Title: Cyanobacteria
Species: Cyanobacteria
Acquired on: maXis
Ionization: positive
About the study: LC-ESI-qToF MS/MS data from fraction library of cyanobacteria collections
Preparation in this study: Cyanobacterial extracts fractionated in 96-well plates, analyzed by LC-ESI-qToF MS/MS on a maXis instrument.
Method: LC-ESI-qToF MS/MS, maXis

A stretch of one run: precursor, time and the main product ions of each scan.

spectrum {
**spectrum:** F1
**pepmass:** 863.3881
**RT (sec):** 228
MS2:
mz:197.0103 ab:25
mz:213.1262 ab:21
mz:239.1890 ab:21
mz:352.9493 ab:21
mz:373.0627 ab:35
mz:383.1819 ab:60
mz:384.1917 ab:27
mz:393.1093 ab:22
mz:404.2191 ab:20
mz:439.2440 ab:132
mz:440.2433 ab:49
mz:445.1171 ab:56
mz:446.1243 ab:29
mz:447.1142 ab:47
mz:469.2577 ab:27
mz:493.2975 ab:22
mz:529.1736 ab:84
mz:531.1824 ab:30
mz:532.1942 ab:21
mz:685.3880 ab:40
mz:709.3048 ab:30
mz:809.2144 ab:20
mz:843.3333 ab:25
mz:843.3690 ab:32
mz:845.3746 ab:20
mz:859.8719 ab:25
mz:860.3629 ab:30
mz:861.3773 ab:999
}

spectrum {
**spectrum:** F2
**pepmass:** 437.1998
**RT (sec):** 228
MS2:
mz:137.9734 ab:445
mz:155.0524 ab:388
mz:171.0313 ab:460
mz:188.0120 ab:596
mz:193.0288 ab:488
mz:243.1294 ab:388
mz:246.1206 ab:402
mz:253.1386 ab:481
mz:261.0102 ab:388
mz:280.1446 ab:438
mz:297.1602 ab:417
mz:322.1811 ab:424
mz:322.6756 ab:668
mz:329.1736 ab:417
mz:347.0556 ab:474
mz:351.1756 ab:582
mz:358.6703 ab:632
mz:361.1694 ab:999
mz:370.1392 ab:431
mz:375.1411 ab:402
mz:383.1984 ab:402
mz:385.6636 ab:481
mz:399.2129 ab:862
mz:399.7134 ab:912
mz:415.1594 ab:417
mz:418.1940 ab:402
mz:424.6653 ab:517
mz:435.0399 ab:445
}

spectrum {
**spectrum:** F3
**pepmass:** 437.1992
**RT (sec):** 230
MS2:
mz:109.0601 ab:74
mz:161.1319 ab:87
mz:175.0033 ab:85
mz:188.0803 ab:74
mz:215.0364 ab:108
mz:258.1022 ab:73
mz:258.1406 ab:76
mz:265.1257 ab:114
mz:282.8953 ab:74
mz:299.1352 ab:84
mz:322.1823 ab:110
mz:322.6811 ab:123
mz:329.1698 ab:164
mz:346.1331 ab:104
mz:351.1819 ab:170
mz:385.1420 ab:97
mz:389.7940 ab:78
mz:390.1996 ab:108
mz:399.2088 ab:284
mz:399.7126 ab:95
mz:402.1653 ab:118
mz:411.1431 ab:97
mz:423.1584 ab:108
mz:423.6533 ab:104
mz:424.1715 ab:99
mz:430.6734 ab:89
mz:431.1906 ab:75
mz:437.1953 ab:999
}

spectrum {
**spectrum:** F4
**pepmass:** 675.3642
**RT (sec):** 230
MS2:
mz:119.0925 ab:77
mz:149.1003 ab:82
mz:152.1224 ab:75
mz:161.1346 ab:94
mz:169.1264 ab:95
mz:177.0513 ab:77
mz:224.0354 ab:80
mz:243.2132 ab:77
mz:259.0879 ab:82
mz:262.2302 ab:95
mz:329.1412 ab:94
mz:335.2531 ab:119
mz:350.2179 ab:97
mz:353.2720 ab:172
mz:362.1614 ab:77
mz:365.1148 ab:77
mz:373.3932 ab:80
mz:437.1923 ab:135
mz:468.9395 ab:95
mz:511.2913 ab:132
mz:511.3278 ab:107
mz:513.3034 ab:192
mz:517.2309 ab:77
mz:606.2518 ab:79
mz:632.2703 ab:95
mz:671.4048 ab:82
mz:673.3482 ab:97
mz:675.3569 ab:999
}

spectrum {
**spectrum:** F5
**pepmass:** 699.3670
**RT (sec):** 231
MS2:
mz:99.0408 ab:50
mz:137.0585 ab:49
mz:153.1402 ab:62
mz:165.0490 ab:46
mz:185.1630 ab:63
mz:219.9876 ab:50
mz:229.0825 ab:53
mz:329.2240 ab:51
mz:333.2154 ab:49
mz:347.0925 ab:60
mz:361.0599 ab:52
mz:373.2007 ab:58
mz:437.1942 ab:72
mz:438.2090 ab:57
mz:440.1501 ab:52
mz:487.2581 ab:49
mz:503.1386 ab:50
mz:537.3008 ab:186
mz:538.3146 ab:143
mz:540.3074 ab:64
mz:554.8460 ab:51
mz:606.1436 ab:56
mz:627.0912 ab:55
mz:635.9131 ab:58
mz:676.8143 ab:67
mz:697.2988 ab:47
mz:697.6351 ab:49
mz:699.3566 ab:999
}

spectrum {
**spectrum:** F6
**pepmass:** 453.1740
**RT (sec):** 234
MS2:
mz:101.0052 ab:78
mz:133.0598 ab:70
mz:137.1028 ab:68
mz:163.0784 ab:91
mz:165.1307 ab:72
mz:173.0987 ab:74
mz:199.7852 ab:70
mz:202.0532 ab:111
mz:211.0653 ab:95
mz:221.9949 ab:74
mz:223.9904 ab:103
mz:228.0054 ab:70
mz:249.1395 ab:68
mz:251.9934 ab:68
mz:257.9645 ab:75
mz:262.1784 ab:78
mz:287.0480 ab:308
mz:289.0505 ab:72
mz:310.0974 ab:77
mz:330.0900 ab:110
mz:335.0086 ab:75
mz:358.1840 ab:75
mz:389.9940 ab:75
mz:405.0555 ab:68
mz:423.0465 ab:84
mz:432.5094 ab:75
mz:450.5373 ab:78
mz:453.1685 ab:999
}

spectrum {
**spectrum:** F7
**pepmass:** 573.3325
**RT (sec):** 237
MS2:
mz:152.0536 ab:371
mz:158.0653 ab:400
mz:171.0261 ab:302
mz:201.0391 ab:480
mz:205.0887 ab:302
mz:213.0535 ab:320
mz:236.9749 ab:285
mz:243.1386 ab:297
mz:301.0910 ab:314
mz:331.1024 ab:559
mz:351.1643 ab:297
mz:369.2054 ab:291
mz:373.1497 ab:405
mz:387.1697 ab:514
mz:402.1770 ab:320
mz:423.7060 ab:320
mz:431.1951 ab:371
mz:434.1763 ab:519
mz:443.1866 ab:999
mz:448.5512 ab:302
mz:449.6705 ab:360
mz:485.5113 ab:291
mz:495.2065 ab:280
mz:536.2673 ab:297
mz:538.3247 ab:308
mz:571.2576 ab:451
mz:571.3198 ab:485
mz:571.4269 ab:285
}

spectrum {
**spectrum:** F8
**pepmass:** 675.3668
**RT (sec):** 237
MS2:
mz:160.0532 ab:413
mz:165.1282 ab:370
mz:169.0124 ab:336
mz:210.1239 ab:362
mz:225.1626 ab:413
mz:226.1492 ab:336
mz:290.2469 ab:336
mz:297.1841 ab:327
mz:345.1524 ab:336
mz:355.1924 ab:344
mz:361.1999 ab:448
mz:401.1599 ab:327
mz:415.0376 ab:422
mz:439.9498 ab:430
mz:454.1508 ab:525
mz:461.1542 ab:439
mz:473.3020 ab:336
mz:489.5672 ab:430
mz:513.2970 ab:999
mz:557.7892 ab:491
mz:561.9755 ab:353
mz:567.1533 ab:439
mz:575.7546 ab:405
mz:601.2490 ab:379
mz:641.3398 ab:344
mz:672.3366 ab:594
mz:673.3348 ab:646
mz:673.4097 ab:370
}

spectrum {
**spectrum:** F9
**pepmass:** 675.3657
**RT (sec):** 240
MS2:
mz:140.0641 ab:138
mz:179.0642 ab:159
mz:202.1298 ab:123
mz:220.9422 ab:133
mz:237.1006 ab:138
mz:281.0247 ab:143
mz:291.1190 ab:130
mz:330.2688 ab:130
mz:340.1572 ab:123
mz:345.1632 ab:141
mz:347.0920 ab:206
mz:429.1308 ab:136
mz:431.1904 ab:128
mz:439.6536 ab:125
mz:443.6603 ab:120
mz:484.2538 ab:125
mz:505.1899 ab:154
mz:512.0209 ab:123
mz:513.3022 ab:999
mz:514.3039 ab:480
mz:555.2917 ab:157
mz:578.5566 ab:128
mz:579.5191 ab:151
mz:601.6201 ab:141
mz:671.8534 ab:120
mz:672.3499 ab:313
mz:672.8380 ab:141
mz:673.3444 ab:386
}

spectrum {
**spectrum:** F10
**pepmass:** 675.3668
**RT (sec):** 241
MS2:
mz:120.0870 ab:64
mz:121.0988 ab:101
mz:147.1127 ab:69
mz:225.0879 ab:68
mz:328.0479 ab:70
mz:329.2648 ab:72
mz:330.2749 ab:170
mz:335.2091 ab:93
mz:345.1627 ab:72
mz:346.1731 ab:115
mz:347.0932 ab:93
mz:353.1586 ab:70
mz:354.2739 ab:65
mz:375.2180 ab:77
mz:393.1011 ab:65
mz:407.1611 ab:73
mz:421.1242 ab:125
mz:494.9761 ab:68
mz:513.3007 ab:999
mz:514.3049 ab:268
mz:515.3106 ab:86
mz:578.7477 ab:73
mz:583.8098 ab:77
mz:671.4443 ab:88
mz:672.3515 ab:115
mz:672.6322 ab:65
mz:672.8594 ab:151
mz:673.3388 ab:218
}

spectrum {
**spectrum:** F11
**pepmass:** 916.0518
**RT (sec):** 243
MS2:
mz:72.0546 ab:937
mz:156.0452 ab:765
mz:166.9541 ab:687
mz:209.9711 ab:843
mz:239.0105 ab:921
mz:258.9437 ab:671
mz:327.1583 ab:796
mz:349.0456 ab:796
mz:392.0051 ab:796
mz:418.2305 ab:687
mz:422.9972 ab:780
mz:425.0034 ab:687
mz:425.1985 ab:671
mz:481.9179 ab:796
mz:565.9597 ab:765
mz:584.9790 ab:671
mz:585.9565 ab:984
mz:587.9865 ab:827
mz:599.3182 ab:687
mz:628.7870 ab:702
mz:646.2581 ab:687
mz:679.9713 ab:812
mz:741.2090 ab:749
mz:795.2914 ab:718
mz:835.3101 ab:718
mz:912.0343 ab:687
mz:913.0481 ab:702
mz:914.0396 ab:999
}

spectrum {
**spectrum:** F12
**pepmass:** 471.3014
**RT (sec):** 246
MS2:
mz:99.0428 ab:172
mz:121.1055 ab:165
mz:123.1155 ab:427
mz:141.0528 ab:162
mz:148.1182 ab:158
mz:151.0052 ab:176
mz:151.1496 ab:179
mz:165.1207 ab:158
mz:173.1356 ab:189
mz:175.0709 ab:165
mz:203.1410 ab:176
mz:223.1350 ab:186
mz:235.2045 ab:393
mz:236.1976 ab:165
mz:245.1351 ab:165
mz:280.0615 ab:224
mz:303.2531 ab:179
mz:309.2422 ab:999
mz:310.2542 ab:262
mz:351.2131 ab:207
mz:413.1345 ab:162
mz:415.1960 ab:189
mz:417.1773 ab:172
mz:417.2587 ab:186
mz:422.9949 ab:217
mz:435.2760 ab:300
mz:453.2772 ab:386
mz:469.2791 ab:313
}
